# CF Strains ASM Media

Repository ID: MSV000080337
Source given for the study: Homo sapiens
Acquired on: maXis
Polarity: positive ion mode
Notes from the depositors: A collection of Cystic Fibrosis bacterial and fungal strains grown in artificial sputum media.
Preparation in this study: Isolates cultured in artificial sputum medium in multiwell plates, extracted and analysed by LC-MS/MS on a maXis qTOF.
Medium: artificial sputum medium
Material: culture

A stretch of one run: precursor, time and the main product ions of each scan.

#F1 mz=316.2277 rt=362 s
83.9278	173
133.0555	171
159.0668	310
160.0748	252
172.0811	217
173.0820	227
184.0738	340
297.2002	204
298.2170	999
316.2296	185

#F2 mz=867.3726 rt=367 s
369.2169	41
394.3354	46
437.1948	228
438.1976	61
452.5114	47
453.1677	999
454.1733	281
455.1683	73
456.1758	67
605.5334	44

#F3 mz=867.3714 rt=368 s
384.2679	45
437.1951	96
453.1060	42
453.1696	999
453.2370	71
454.1689	254
455.1688	122
531.1898	40
603.5273	55
865.5968	43

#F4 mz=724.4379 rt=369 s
202.8937	88
312.2005	254
333.0240	97
344.1505	91
377.8035	107
425.0952	125
437.0347	117
437.1960	999
438.1988	317
671.1647	88

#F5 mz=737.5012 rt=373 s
117.0906	128
320.1794	139
324.1409	120
343.1552	153
437.1944	999
437.9355	124
438.1956	444
537.0882	145
644.0124	167
737.5018	681

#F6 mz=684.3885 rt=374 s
261.2235	90
270.1868	999
271.1890	273
272.2011	643
273.2016	291
292.1778	90
307.0303	90
412.2137	106
437.1960	150
498.5593	101

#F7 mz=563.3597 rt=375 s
61.8997	168
273.1994	245
289.2011	230
292.1691	752
293.1715	286
294.1837	999
295.1871	480
310.1743	207
312.1982	175
476.2490	154

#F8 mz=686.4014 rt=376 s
155.0385	120
181.0797	128
270.1826	791
271.1900	124
272.2000	999
273.2047	337
291.1490	139
321.2418	124
437.1951	133
626.3411	118

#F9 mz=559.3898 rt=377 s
159.0667	49
270.1863	299
271.1860	124
272.2004	999
273.2029	229
274.2046	55
286.1783	114
288.1960	812
289.2000	231
290.2069	57

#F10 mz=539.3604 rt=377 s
270.1844	717
271.1866	110
272.2008	999
273.2050	91

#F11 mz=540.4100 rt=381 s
117.0970	112
159.0441	101
246.1698	116
270.1858	999
270.2258	101
271.1913	106
272.2006	630
273.2056	217
292.1812	99
365.1069	101

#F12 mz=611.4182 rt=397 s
151.0035	123
295.1791	101
296.1984	109
298.2195	999
299.2260	142
314.2153	697
315.1786	104
315.2208	193
334.0291	123
367.0402	163

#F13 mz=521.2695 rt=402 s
90.0392	135
104.9933	144
205.0834	184
233.1110	437
240.0889	127
275.1256	138
351.1392	999
352.1447	142
379.1657	448
380.1693	337

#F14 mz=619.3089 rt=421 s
232.9176	311
243.9484	282
264.2655	279
290.9188	299
455.9901	557
475.9836	303
478.0007	377
540.0063	528
558.0290	540
619.3121	999

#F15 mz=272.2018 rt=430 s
126.8759	169
146.0612	234
158.0703	167
159.0694	348
174.0562	250
175.0624	999
184.0748	503
186.0538	258
198.0939	274
272.2004	274

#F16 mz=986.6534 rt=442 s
216.0635	94
325.7932	61
341.3064	417
342.3132	105
464.3115	245
465.3145	123
481.2376	87
482.3243	999
483.3286	471
485.3385	91

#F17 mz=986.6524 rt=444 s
299.1834	55
341.3026	330
342.3076	84
421.2712	93
422.2708	51
464.3152	149
465.3175	91
482.3246	999
483.3282	266
484.3287	75

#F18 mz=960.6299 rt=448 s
129.0548	87
177.0630	86
455.2984	999
456.2987	364
457.3021	112
527.3182	356
529.3281	115
549.2983	92
663.1686	82
867.7305	80

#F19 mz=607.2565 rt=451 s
117.0542	139
222.1096	121
227.1684	129
247.0259	119
268.0373	119
379.1703	999
380.1817	164
487.2712	133
492.8775	115
549.2994	194

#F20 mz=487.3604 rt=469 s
89.0593	83
125.0000	103
135.1202	94
184.1125	139
280.3434	49
282.9322	53
339.1972	81
370.9570	60
426.2924	66
487.3581	999

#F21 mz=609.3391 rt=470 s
128.1511	88
179.1512	72
184.0726	67
238.1373	75
242.2872	85
286.1815	72
326.0989	78
342.3053	72
379.1657	114
609.3422	999

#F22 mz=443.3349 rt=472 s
109.0637	126
171.0397	120
207.9706	131
253.1776	178
284.2755	124
300.2692	126
339.3803	116
341.3276	300
425.3408	137
443.3376	999

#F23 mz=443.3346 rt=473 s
85.0625	115
102.0910	103
165.1126	133
186.1411	99
189.0269	92
283.2602	160
340.3161	112
425.2138	115
440.4153	103
443.3345	999

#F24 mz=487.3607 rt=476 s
95.0877	133
187.0559	102
211.0952	75
239.1872	88
243.0331	123
260.1646	91
303.1035	75
327.2086	84
418.2165	89
487.3623	999

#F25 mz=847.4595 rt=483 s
86.0991	57
142.9528	76
155.0115	55
184.0742	210
199.1788	56
377.2669	999
378.2668	315
435.9366	68
494.2946	50
661.6100	72

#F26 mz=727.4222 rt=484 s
164.9362	140
184.0692	518
372.1616	223
377.2661	999
378.2701	156
435.3087	313
542.4820	190
581.3789	145
666.4807	296
685.4540	145

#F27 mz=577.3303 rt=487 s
104.9928	309
149.0218	217
215.1025	235
261.1469	229
379.1100	179
379.1686	999
380.1723	342
406.8715	207
407.2008	961
408.2026	490

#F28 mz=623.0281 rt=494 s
125.9887	295
243.2843	291
264.2696	595
373.9914	304
393.9747	418
413.9746	427
475.9926	304
477.9871	745
540.0009	999
623.0331	799

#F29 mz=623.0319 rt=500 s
117.0385	452
117.0563	465
260.0301	452
264.2702	999
355.9546	446
477.9881	578
540.0056	854
620.4262	471
621.4348	452
623.0392	816

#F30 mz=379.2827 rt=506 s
124.0396	230
144.9801	237
159.0681	999
172.0749	678
173.0847	241
186.0949	697
208.9924	233
211.1561	215
214.1214	204
229.1438	204

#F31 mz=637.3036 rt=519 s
189.1689	174
204.1156	174
337.0198	306
379.2815	172
393.0936	333
469.1208	159
525.1833	727
581.2448	999
582.2479	392
637.3007	353

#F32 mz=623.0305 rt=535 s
184.0740	285
264.2679	400
265.2702	236
477.9901	255
478.9868	216
540.0067	999
558.0209	226
621.3723	201
621.4431	304
623.0325	422

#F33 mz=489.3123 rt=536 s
95.0877	245
115.9598	116
140.9090	127
243.1324	144
245.1233	123
283.1494	121
294.1111	136
304.2572	123
307.1075	121
489.3114	999

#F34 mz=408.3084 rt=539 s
90.9772	407
94.0288	314
138.0518	322
152.0679	336
178.1211	511
182.0824	502
184.0750	721
206.1528	457
221.1769	300
250.1750	999

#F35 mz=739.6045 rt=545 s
164.0061	48
184.0728	115
379.2786	49
381.2976	999
382.3000	317
383.2997	66
600.4969	68
603.5360	72
682.4724	45
737.4744	33

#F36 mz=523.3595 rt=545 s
123.1225	183
141.0223	167
167.0980	138
184.0744	138
203.9652	174
211.0962	423
257.0574	140
282.2838	260
314.2794	203
523.3618	999

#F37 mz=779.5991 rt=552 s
146.9840	97
181.9905	86
184.0761	390
197.9687	102
381.2972	213
382.3048	107
421.1448	83
421.2916	999
422.2971	275
723.4915	96

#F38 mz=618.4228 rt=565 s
80.9517	457
87.0439	492
116.9122	457
175.1336	999
228.1790	492
264.2659	563
265.2617	492
574.4179	514
615.4401	450
615.5709	450

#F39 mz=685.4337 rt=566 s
151.9822	143
157.1073	149
184.0760	149
331.2088	221
365.1565	139
397.3768	151
552.3235	139
592.3886	141
682.5697	139
685.4314	999

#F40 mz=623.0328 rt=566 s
203.1341	293
252.2670	167
264.0974	167
264.2683	873
265.2775	160
283.2733	184
519.3760	160
609.6592	167
620.3862	167
623.0323	999

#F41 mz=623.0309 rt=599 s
264.2708	999
282.2832	459
289.9367	283
413.9850	346
477.9891	566
540.0076	987
558.0142	519
620.3601	283
621.4039	298
623.0338	946

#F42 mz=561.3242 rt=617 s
195.1649	68
272.2974	68
282.2792	567
299.3105	109
309.3290	173
310.3103	999
311.3101	75
559.3758	210
559.5117	126
561.3262	246

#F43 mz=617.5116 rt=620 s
79.0546	510
247.2005	422
264.2677	999
373.3076	550
455.9898	523
522.3703	436
540.0067	644
551.7117	429
615.5803	469
617.5048	510

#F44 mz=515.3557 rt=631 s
257.2711	267
365.1946	187
381.7973	248
405.8461	176
426.3336	187
426.8181	190
467.2565	179
494.2594	187
513.3525	192
515.3539	999

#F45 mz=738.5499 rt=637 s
87.0449	122
184.0751	499
185.0727	115
313.2729	111
577.5182	97
597.4805	95
617.5109	96
735.4611	171
736.4606	154
738.5469	999

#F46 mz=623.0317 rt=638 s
125.9911	258
165.1639	265
264.2699	999
268.3141	440
397.2942	358
413.9762	523
477.9968	469
620.3637	315
621.4156	279
623.0359	838

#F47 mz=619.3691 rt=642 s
91.0569	177
109.1010	182
264.2646	306
287.9494	187
331.9534	162
477.9921	414
540.0047	334
617.4007	237
617.5053	224
619.3654	999

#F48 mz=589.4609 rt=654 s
197.1555	94
217.0780	117
233.1753	96
264.2697	99
276.1685	105
282.2787	94
328.3423	137
587.1119	97
587.3768	99
587.5500	999

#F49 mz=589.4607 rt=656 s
105.0227	133
136.1204	131
233.1726	129
251.1292	137
265.2684	144
268.2976	126
310.0049	148
310.3032	264
351.2635	140
587.5503	999

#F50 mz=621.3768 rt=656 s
264.2667	364
265.2736	199
313.1817	603
455.9918	199
477.9900	224
491.5895	233
540.0089	402
553.3879	484
554.3966	199
619.3660	999

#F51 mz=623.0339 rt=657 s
123.1183	706
264.2705	871
313.1861	889
333.9464	651
475.9966	633
477.9903	633
553.3867	999
620.3527	825
620.4266	807
623.0366	761

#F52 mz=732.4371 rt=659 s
184.0733	999
185.0752	144
215.1612	144
258.1487	290
445.4440	138
526.2734	249
591.5247	178
616.5488	169
730.5275	129
732.4450	602

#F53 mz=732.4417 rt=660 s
109.1074	142
155.0190	170
184.0745	999
185.0769	138
189.0872	142
206.1059	155
372.2487	177
449.3082	151
610.3964	157
732.4329	297

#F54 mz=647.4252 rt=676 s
95.0838	149
186.8956	170
252.2629	332
262.2552	234
264.2688	999
265.2699	518
265.3166	215
535.2992	241
591.3740	259
647.4285	532

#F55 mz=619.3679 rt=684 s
115.0756	208
115.9644	215
262.2549	284
264.2674	298
308.3354	265
540.0070	298
558.0258	202
615.5253	238
617.5988	222
619.3688	999

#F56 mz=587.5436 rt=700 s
90.9774	146
125.0979	149
148.9394	155
255.2347	153
474.3184	394
518.2943	170
530.3821	258
531.3756	146
584.5964	153
587.5489	999

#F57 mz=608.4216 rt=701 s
218.9189	81
239.2403	118
260.1620	92
327.2565	81
383.0265	86
434.3674	81
453.2995	83
475.2856	90
537.2826	83
608.4213	999

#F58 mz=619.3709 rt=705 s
263.2551	152
290.1837	164
379.2459	160
455.9943	155
461.3329	162
497.3490	176
515.3116	176
539.9980	281
616.5925	249
619.3619	999

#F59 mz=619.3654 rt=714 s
87.0428	219
264.2780	209
477.9900	314
478.9944	270
520.6036	216
574.3740	216
616.5858	253
617.3956	216
617.5187	300
619.3655	999

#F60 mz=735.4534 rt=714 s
87.0465	211
184.0749	323
287.1855	214
288.1949	435
289.0092	200
289.1970	416
433.2685	197
597.5127	186
733.5306	230
735.4489	999
